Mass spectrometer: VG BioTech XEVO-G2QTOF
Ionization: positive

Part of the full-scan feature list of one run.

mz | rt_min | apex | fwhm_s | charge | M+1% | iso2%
206.936 | 12.96 | 3.4e2 | 1 | - | - | -
276.893 | 12.97 | 3.3e2 | 2 | - | - | -
200.993 | 12.97 | 5.0e2 | 1 | 1 | 12 | -
137.964 | 12.97 | 2.7e2 | 1 | - | - | -
186.986 | 12.97 | 3.6e2 | 1 | - | - | -
157.998 | 12.97 | 3.2e2 | 0 | - | - | -
111.523 | 12.97 | 3.2e2 | 2 | - | - | -
241.886 | 12.97 | 3.2e2 | 0 | - | - | -
246.864 | 12.98 | 4.6e2 | 2 | - | - | -
276.901 | 12.98 | 3.7e2 | 2 | - | - | -
114.971 | 12.98 | 3.1e2 | 1 | - | - | -
141.983 | 12.98 | 2.8e2 | 4 | - | - | -
148.472 | 12.98 | 5.2e2 | 1 | - | - | -
109.523 | 12.98 | 2.9e2 | 1 | - | - | -
149.989 | 12.98 | 4.4e2 | 1 | - | - | -
304.891 | 12.98 | 3.6e2 | 1 | - | - | -
127.457 | 12.98 | 3.0e2 | 1 | - | - | -
259.894 | 12.99 | 3.0e2 | 1 | - | - | -
128.970 | 12.99 | 2.9e2 | 3 | - | - | -
156.964 | 12.99 | 6.0e2 | 1 | - | - | -
160.969 | 12.99 | 3.1e2 | 1 | - | - | -
117.939 | 12.99 | 3.9e2 | 1 | - | - | -
186.981 | 12.99 | 3.0e2 | 2 | - | - | -
223.989 | 12.99 | 3.5e2 | 1 | - | - | -
186.977 | 12.99 | 3.3e2 | 1 | - | - | -
186.987 | 13.00 | 3.3e2 | 1 | - | - | -
259.890 | 13.00 | 3.1e2 | 1 | - | - | -
140.996 | 13.00 | 2.8e2 | 2 | - | - | -
143.959 | 13.00 | 5.1e2 | 5 | - | - | -
408.793 | 13.00 | 3.0e2 | 1 | - | - | -
184.986 | 13.01 | 6.8e2 | 0 | - | - | -
117.934 | 13.01 | 3.3e2 | 1 | - | - | -
111.968 | 13.01 | 3.9e2 | 1 | - | - | -
206.436 | 13.01 | 2.9e2 | 2 | - | - | -
155.991 | 13.01 | 2.7e2 | 1 | - | - | -
200.993 | 13.01 | 3.7e2 | 1 | - | - | -
154.967 | 13.01 | 6.3e2 | 5 | - | - | -
512.815 | 13.01 | 2.8e2 | 1 | - | - | -
285.894 | 13.02 | 3.1e2 | 1 | - | - | -
146.974 | 13.03 | 2.9e2 | 1 | - | - | -
184.962 | 13.03 | 2.7e2 | 1 | - | - | -
182.962 | 13.03 | 6.8e2 | 5 | - | - | -
195.993 | 13.03 | 5.3e2 | 1 | - | - | -
176.970 | 13.03 | 3.3e2 | 1 | - | - | -
236.940 | 13.03 | 2.8e2 | 2 | - | - | -
158.001 | 13.03 | 2.8e2 | 1 | - | - | -
303.887 | 13.04 | 3.8e2 | 2 | - | - | -
114.966 | 13.04 | 4.0e2 | 2 | - | - | -
223.990 | 13.04 | 3.8e2 | 1 | - | - | -
143.956 | 13.04 | 3.0e2 | 1 | - | - | -
246.866 | 13.04 | 2.9e2 | 2 | - | - | -
112.518 | 13.05 | 3.5e2 | 1 | - | - | -
109.022 | 13.05 | 3.7e2 | 0 | - | - | -
109.025 | 13.05 | 3.8e2 | 1 | - | - | -
200.997 | 13.06 | 3.7e2 | 2 | - | - | -
184.988 | 13.06 | 5.7e2 | 1 | - | - | -
139.963 | 13.07 | 6.9e2 | 8 | - | - | -
287.893 | 13.07 | 6.2e2 | 1 | 1 | 16 | -
114.971 | 13.07 | 2.8e2 | 1 | - | - | -
176.974 | 13.07 | 2.7e2 | 2 | - | - | -
145.931 | 13.07 | 4.5e2 | 1 | - | - | -
223.989 | 13.07 | 3.3e2 | 1 | - | - | -
199.988 | 13.08 | 5.8e2 | 1 | - | - | -
200.997 | 13.08 | 3.8e2 | 1 | - | - | -
154.966 | 13.08 | 5.3e2 | 1 | - | - | -
169.978 | 13.08 | 4.4e2 | 2 | - | - | -
109.022 | 13.08 | 3.7e2 | 3 | - | - | -
158.002 | 13.09 | 3.5e2 | 2 | - | - | -
130.009 | 13.09 | 2.7e2 | 1 | - | - | -
184.986 | 13.09 | 5.4e2 | 4 | - | - | -
201.001 | 13.09 | 3.4e2 | 1 | - | - | -
139.988 | 13.11 | 3.0e2 | 1 | - | - | -
154.968 | 13.11 | 4.9e2 | 3 | - | - | -
111.969 | 13.11 | 3.3e2 | 4 | - | - | -
287.895 | 13.12 | 2.8e2 | 1 | - | - | -
236.938 | 13.12 | 2.8e2 | 2 | - | - | -
145.932 | 13.13 | 3.1e2 | 1 | - | - | -
199.990 | 13.13 | 4.7e2 | 1 | - | - | -
195.991 | 13.13 | 2.9e2 | 1 | - | - | -
158.003 | 13.13 | 5.1e2 | 3 | - | - | -
137.963 | 13.14 | 2.8e2 | 1 | - | - | -
199.986 | 13.14 | 2.9e2 | 2 | - | - | -
142.966 | 13.15 | 3.7e2 | 1 | - | - | -
182.962 | 13.15 | 5.0e2 | 4 | - | - | -
176.973 | 13.16 | 3.3e2 | 1 | - | - | -
158.004 | 13.16 | 4.3e2 | 3 | - | - | -
156.967 | 13.17 | 3.6e2 | 1 | - | - | -
199.983 | 13.17 | 2.9e2 | 1 | - | - | -
156.970 | 13.19 | 3.4e2 | 2 | - | - | -
258.889 | 13.19 | 4.0e2 | 1 | - | - | -
182.962 | 13.20 | 4.0e2 | 1 | - | - | -
287.886 | 13.20 | 3.3e2 | 2 | - | - | -
154.962 | 13.20 | 3.0e2 | 1 | - | - | -
158.002 | 13.20 | 4.2e2 | 3 | - | - | -
117.934 | 13.20 | 3.3e2 | 1 | - | - | -
184.986 | 13.20 | 3.7e2 | 3 | - | - | -
182.966 | 13.21 | 3.0e2 | 1 | - | - | -
258.884 | 13.21 | 3.5e2 | 2 | - | - | -
199.986 | 13.21 | 3.7e2 | 1 | - | - | -
184.985 | 13.23 | 3.4e2 | 1 | - | - | -
156.967 | 13.23 | 3.0e2 | 1 | - | - | -
171.993 | 13.23 | 3.3e2 | 2 | - | - | -
184.984 | 13.24 | 3.9e2 | 1 | - | - | -
135.946 | 13.24 | 3.2e2 | 1 | - | - | -
158.004 | 13.26 | 3.6e2 | 2 | - | - | -
258.885 | 13.26 | 3.5e2 | 2 | - | - | -
193.929 | 13.26 | 3.3e2 | 3 | - | - | -
182.967 | 13.26 | 3.2e2 | 2 | - | - | -
154.968 | 13.29 | 4.3e2 | 3 | - | - | -
143.959 | 13.29 | 4.9e2 | 5 | - | - | -
182.963 | 13.30 | 4.3e2 | 4 | - | - | -
184.989 | 13.30 | 3.2e2 | 5 | - | - | -
171.148 | 13.30 | 3.4e2 | 1 | - | - | -
117.935 | 13.31 | 2.8e2 | 1 | - | - | -
158.002 | 13.31 | 4.2e2 | 3 | - | - | -
110.521 | 13.31 | 2.9e2 | 1 | - | - | -
111.019 | 13.31 | 4.2e2 | 2 | - | - | -
128.954 | 13.31 | 3.1e2 | 1 | - | - | -
156.964 | 13.32 | 3.1e2 | 1 | - | - | -
145.930 | 13.33 | 3.8e2 | 8 | - | - | -
143.957 | 13.33 | 3.5e2 | 1 | - | - | -
118.943 | 13.33 | 2.9e2 | 1 | - | - | -
156.967 | 13.33 | 2.8e2 | 1 | - | - | -
184.987 | 13.34 | 3.2e2 | 2 | - | - | -
139.963 | 13.35 | 4.5e2 | 3 | - | - | -
111.019 | 13.35 | 4.0e2 | 1 | - | - | -
182.963 | 13.36 | 4.0e2 | 1 | - | - | -
117.935 | 13.37 | 3.2e2 | 2 | - | - | -
145.932 | 13.37 | 4.2e2 | 1 | - | - | -
176.973 | 13.37 | 3.4e2 | 3 | - | - | -
110.024 | 13.38 | 3.4e2 | 1 | - | - | -
154.990 | 13.38 | 3.1e2 | 5 | - | - | -
143.959 | 13.39 | 6.1e2 | 3 | - | - | -
142.959 | 13.39 | 3.4e2 | 1 | - | - | -
117.934 | 13.40 | 4.0e2 | 1 | - | - | -
182.960 | 13.40 | 3.1e2 | 1 | - | - | -
171.149 | 13.41 | 2.8e2 | 0 | - | - | -
145.930 | 13.43 | 3.0e2 | 3 | - | - | -
176.971 | 13.43 | 4.2e2 | 1 | - | - | -
154.967 | 13.44 | 2.9e2 | 2 | - | - | -
118.941 | 13.44 | 5.2e2 | 1 | - | - | -
143.956 | 13.44 | 4.1e2 | 1 | - | - | -
117.936 | 13.44 | 3.1e2 | 2 | - | - | -
182.962 | 13.45 | 3.7e2 | 4 | - | - | -
142.963 | 13.45 | 4.1e2 | 3 | - | - | -
176.973 | 13.46 | 4.0e2 | 1 | - | - | -
110.022 | 13.47 | 3.0e2 | 1 | - | - | -
154.992 | 13.48 | 2.8e2 | 1 | - | - | -
258.888 | 13.48 | 2.8e2 | 0 | - | - | -
163.939 | 13.49 | 2.9e2 | 1 | - | - | -
184.987 | 13.50 | 3.0e2 | 1 | - | - | -
118.944 | 13.50 | 4.7e2 | 1 | - | - | -
142.959 | 13.51 | 4.2e2 | 1 | - | - | -
145.932 | 13.51 | 3.1e2 | 1 | - | - | -
118.942 | 13.52 | 4.4e2 | 2 | - | - | -
182.986 | 13.52 | 6.9e2 | 2 | - | - | -
176.973 | 13.53 | 3.8e2 | 1 | - | - | -
163.940 | 13.53 | 3.7e2 | 1 | - | - | -
145.928 | 13.53 | 2.9e2 | 1 | - | - | -
158.006 | 13.54 | 2.8e2 | 1 | - | - | -
118.943 | 13.55 | 4.9e2 | 2 | - | - | -
135.950 | 13.55 | 2.9e2 | 2 | - | - | -
176.972 | 13.56 | 3.7e2 | 1 | - | - | -
182.985 | 13.56 | 6.1e2 | 2 | - | - | -
130.969 | 13.56 | 4.4e2 | 0 | - | - | -
184.985 | 13.56 | 3.1e2 | 1 | - | - | -
158.002 | 13.58 | 2.8e2 | 1 | - | - | -
117.935 | 13.61 | 3.6e2 | 1 | - | - | -
128.951 | 13.61 | 3.4e2 | 2 | - | - | -
142.960 | 13.61 | 3.5e2 | 5 | - | - | -
145.930 | 13.62 | 3.2e2 | 4 | - | - | -
139.963 | 13.62 | 3.1e2 | 2 | - | - | -
143.957 | 13.62 | 4.6e2 | 1 | - | - | -
176.975 | 13.63 | 2.8e2 | 1 | - | - | -
145.932 | 13.64 | 3.2e2 | 2 | - | - | -
128.954 | 13.65 | 3.3e2 | 1 | - | - | -
163.940 | 13.66 | 4.1e2 | 2 | - | - | -
143.960 | 13.66 | 4.3e2 | 3 | - | - | -
130.966 | 13.66 | 4.0e2 | 2 | - | - | -
176.971 | 13.67 | 3.6e2 | 1 | - | - | -
145.955 | 13.67 | 2.8e2 | 1 | - | - | -
117.935 | 13.68 | 4.0e2 | 1 | - | - | -
182.984 | 13.68 | 5.3e2 | 1 | - | - | -
158.002 | 13.68 | 3.0e2 | 1 | - | - | -
128.950 | 13.69 | 3.7e2 | 4 | - | - | -
130.969 | 13.70 | 2.9e2 | 2 | - | - | -
163.940 | 13.71 | 3.6e2 | 2 | - | - | -
146.936 | 13.71 | 2.9e2 | 1 | - | - | -
130.967 | 13.72 | 3.6e2 | 2 | - | - | -
145.928 | 13.72 | 2.9e2 | 2 | - | - | -
143.959 | 13.74 | 4.7e2 | 4 | 1 | 14 | -
139.963 | 13.76 | 3.5e2 | 2 | - | - | -
145.930 | 13.76 | 3.3e2 | 5 | - | - | -
142.959 | 13.76 | 2.8e2 | 2 | - | - | -
117.935 | 13.77 | 3.0e2 | 2 | - | - | -
186.957 | 13.77 | 6.3e2 | 10 | - | - | -
163.942 | 13.77 | 3.8e2 | 2 | - | - | -
163.938 | 13.78 | 4.0e2 | 2 | - | - | -
135.945 | 13.78 | 6.7e2 | 5 | - | - | -
139.962 | 13.79 | 3.0e2 | 1 | - | - | -
182.964 | 13.80 | 2.9e2 | 1 | - | - | -
117.934 | 13.80 | 3.1e2 | 4 | - | - | -
163.939 | 13.80 | 2.7e2 | 1 | - | - | -
128.955 | 13.81 | 2.9e2 | 1 | - | - | -
182.960 | 13.82 | 3.9e2 | 1 | - | - | -
143.957 | 13.84 | 4.4e2 | 2 | - | - | -
176.972 | 13.85 | 3.8e2 | 2 | - | - | -
130.966 | 13.85 | 4.0e2 | 7 | - | - | -
182.986 | 13.85 | 4.4e2 | 3 | - | - | -
182.961 | 13.85 | 3.3e2 | 1 | - | - | -
184.988 | 13.85 | 2.8e2 | 1 | - | - | -
163.941 | 13.86 | 4.2e2 | 5 | - | - | -
118.942 | 13.86 | 5.6e2 | 6 | - | - | -
139.960 | 13.87 | 3.1e2 | 2 | - | - | -
184.987 | 13.87 | 3.8e2 | 0 | - | - | -
182.961 | 13.88 | 3.0e2 | 2 | - | - | -
118.944 | 13.89 | 5.0e2 | 3 | - | - | -
128.951 | 13.89 | 3.5e2 | 3 | - | - | -
182.990 | 13.89 | 2.9e2 | 1 | - | - | -
163.938 | 13.90 | 3.0e2 | 0 | - | - | -
161.970 | 13.90 | 2.8e2 | 1 | - | - | -
163.943 | 13.90 | 3.6e2 | 1 | - | - | -
118.943 | 13.92 | 5.4e2 | 1 | - | - | -
182.986 | 13.93 | 4.4e2 | 2 | - | - | -
117.935 | 13.95 | 3.3e2 | 1 | - | - | -
143.960 | 13.96 | 4.8e2 | 1 | - | - | -
186.955 | 13.97 | 6.5e2 | 1 | - | - | -
186.959 | 13.98 | 4.2e2 | 1 | 1 | 23 | -
128.950 | 13.98 | 3.0e2 | 1 | - | - | -
176.972 | 13.99 | 3.1e2 | 1 | - | - | -
182.985 | 14.01 | 3.4e2 | 1 | - | - | -
143.960 | 14.01 | 4.2e2 | 2 | 1 | 11 | -
176.970 | 14.01 | 3.3e2 | 1 | - | - | -
118.946 | 14.01 | 3.8e2 | 1 | - | - | -
163.940 | 14.02 | 3.9e2 | 8 | - | - | -
145.930 | 14.07 | 3.5e2 | 3 | - | - | -
135.946 | 14.09 | 6.2e2 | 4 | - | - | -
139.966 | 14.09 | 2.8e2 | 0 | - | - | -
182.986 | 14.11 | 2.9e2 | 3 | - | - | -
118.943 | 14.11 | 3.7e2 | 3 | - | - | -
130.968 | 14.12 | 5.6e2 | 1 | - | - | -
176.971 | 14.12 | 3.7e2 | 1 | - | - | -
145.931 | 14.13 | 2.9e2 | 1 | - | - | -
135.944 | 14.13 | 6.0e2 | 2 | - | - | -
163.941 | 14.14 | 4.2e2 | 1 | - | - | -
143.960 | 14.14 | 4.6e2 | 5 | - | - | -
130.965 | 14.15 | 3.8e2 | 3 | - | - | -
182.986 | 14.15 | 2.8e2 | 1 | - | - | -
186.957 | 14.15 | 6.1e2 | 1 | - | - | -
118.943 | 14.16 | 3.8e2 | 1 | - | - | -
145.935 | 14.19 | 2.7e2 | 1 | - | - | -
139.962 | 14.19 | 2.9e2 | 1 | - | - | -
128.950 | 14.20 | 3.5e2 | 3 | - | - | -
184.983 | 14.20 | 3.0e2 | 1 | - | - | -
186.960 | 14.20 | 3.9e2 | 1 | - | - | -
143.959 | 14.21 | 3.8e2 | 2 | - | - | -
145.928 | 14.22 | 3.8e2 | 1 | - | - | -
130.970 | 14.22 | 3.0e2 | 1 | - | - | -
130.966 | 14.23 | 3.6e2 | 1 | - | - | -
176.972 | 14.24 | 4.5e2 | 1 | - | - | -
145.931 | 14.24 | 4.0e2 | 1 | - | - | -
186.952 | 14.25 | 3.4e2 | 1 | - | - | -
186.956 | 14.26 | 6.4e2 | 4 | - | - | -
135.946 | 14.26 | 5.8e2 | 8 | - | - | -
145.928 | 14.26 | 3.1e2 | 1 | - | - | -
163.939 | 14.27 | 3.7e2 | 4 | - | - | -
143.958 | 14.28 | 3.9e2 | 3 | - | - | -
130.966 | 14.28 | 4.0e2 | 5 | - | - | -
117.935 | 14.28 | 4.0e2 | 3 | - | - | -
163.942 | 14.31 | 4.0e2 | 3 | - | - | -
176.971 | 14.31 | 4.0e2 | 3 | - | - | -
182.985 | 14.31 | 3.2e2 | 0 | - | - | -
186.958 | 14.33 | 6.4e2 | 5 | - | - | -
163.939 | 14.34 | 2.9e2 | 2 | - | - | -
118.943 | 14.34 | 3.3e2 | 4 | - | - | -
128.951 | 14.34 | 3.1e2 | 1 | - | - | -
176.975 | 14.35 | 2.8e2 | 1 | - | - | -
186.956 | 14.36 | 6.7e2 | 9 | - | - | -
113.963 | 14.36 | 3.3e2 | 3 | - | - | -
163.940 | 14.38 | 3.4e2 | 2 | - | - | -
128.953 | 14.38 | 3.0e2 | 1 | - | - | -
143.959 | 14.38 | 3.9e2 | 2 | - | - | -
176.972 | 14.38 | 3.2e2 | 2 | - | - | -
130.969 | 14.38 | 2.8e2 | 1 | - | - | -
145.930 | 14.39 | 3.7e2 | 1 | - | - | -
130.964 | 14.41 | 2.9e2 | 1 | - | - | -
135.948 | 14.42 | 4.2e2 | 2 | - | - | -
143.960 | 14.42 | 4.7e2 | 2 | - | - | -
145.928 | 14.45 | 3.3e2 | 1 | - | - | -
163.938 | 14.46 | 4.1e2 | 1 | - | - | -
182.984 | 14.47 | 3.3e2 | 1 | - | - | -
130.965 | 14.48 | 3.5e2 | 1 | - | - | -
163.940 | 14.48 | 3.1e2 | 1 | - | - | -
182.985 | 14.50 | 2.8e2 | 2 | - | - | -
130.965 | 14.50 | 2.8e2 | 1 | - | - | -
159.967 | 14.52 | 5.4e2 | 1 | 1 | 16 | 20
130.967 | 14.52 | 4.5e2 | 1 | - | - | -
145.929 | 14.52 | 4.2e2 | 1 | - | - | -
117.934 | 14.52 | 3.4e2 | 2 | - | - | -
113.963 | 14.53 | 3.4e2 | 2 | - | - | -
143.959 | 14.54 | 3.7e2 | 2 | - | - | -
182.963 | 14.57 | 3.3e2 | 1 | - | - | -
117.936 | 14.60 | 4.9e2 | 0 | - | - | -
176.971 | 14.61 | 3.9e2 | 3 | - | - | -
163.940 | 14.61 | 3.6e2 | 4 | - | - | -
117.935 | 14.63 | 3.0e2 | 1 | - | - | -
130.965 | 14.65 | 4.5e2 | 2 | - | - | -
158.001 | 14.67 | 2.9e2 | 2 | - | - | -
145.929 | 14.67 | 4.0e2 | 1 | - | - | -
113.964 | 14.68 | 3.5e2 | 5 | - | - | -
176.970 | 14.69 | 3.4e2 | 1 | - | - | -
128.951 | 14.69 | 4.0e2 | 4 | - | - | -
186.959 | 14.70 | 6.0e2 | 1 | - | - | -
163.943 | 14.70 | 3.3e2 | 1 | - | - | -
145.931 | 14.73 | 2.8e2 | 3 | - | - | -
143.960 | 14.73 | 4.4e2 | 1 | - | - | -
186.959 | 14.74 | 5.6e2 | 1 | - | - | -
113.964 | 14.74 | 5.0e2 | 2 | - | - | -
163.940 | 14.75 | 3.5e2 | 1 | - | - | -
135.945 | 14.76 | 5.1e2 | 1 | - | - | -
143.961 | 14.77 | 2.8e2 | 1 | - | - | -
135.948 | 14.77 | 4.3e2 | 1 | - | - | -
186.955 | 14.77 | 6.3e2 | 1 | - | - | -
159.971 | 14.77 | 5.1e2 | 1 | - | - | -
145.930 | 14.78 | 3.6e2 | 1 | - | - | -
128.954 | 14.79 | 4.3e2 | 1 | - | - | -
176.974 | 14.80 | 2.8e2 | 1 | - | - | -
176.972 | 14.81 | 3.5e2 | 3 | - | - | -
163.941 | 14.82 | 3.4e2 | 1 | - | - | -
159.968 | 14.82 | 6.8e2 | 4 | - | - | -
143.959 | 14.82 | 4.6e2 | 2 | - | - | -
163.941 | 14.84 | 4.0e2 | 2 | - | - | -
117.935 | 14.84 | 2.9e2 | 2 | - | - | -
128.948 | 14.85 | 3.8e2 | 1 | - | - | -
128.950 | 14.85 | 4.6e2 | 6 | - | - | -
182.985 | 14.85 | 3.1e2 | 2 | - | - | -
130.966 | 14.86 | 4.3e2 | 1 | - | - | -
130.970 | 14.88 | 3.4e2 | 1 | - | - | -
163.942 | 14.89 | 3.6e2 | 2 | - | - | -
113.962 | 14.89 | 3.7e2 | 1 | - | - | -
163.939 | 14.89 | 3.3e2 | 2 | - | - | -
159.971 | 14.89 | 6.1e2 | 1 | - | - | -
182.984 | 14.90 | 3.3e2 | 2 | - | - | -
145.927 | 14.92 | 2.7e2 | 0 | - | - | -
176.974 | 14.92 | 3.2e2 | 2 | - | - | -
158.001 | 14.96 | 2.9e2 | 1 | - | - | -
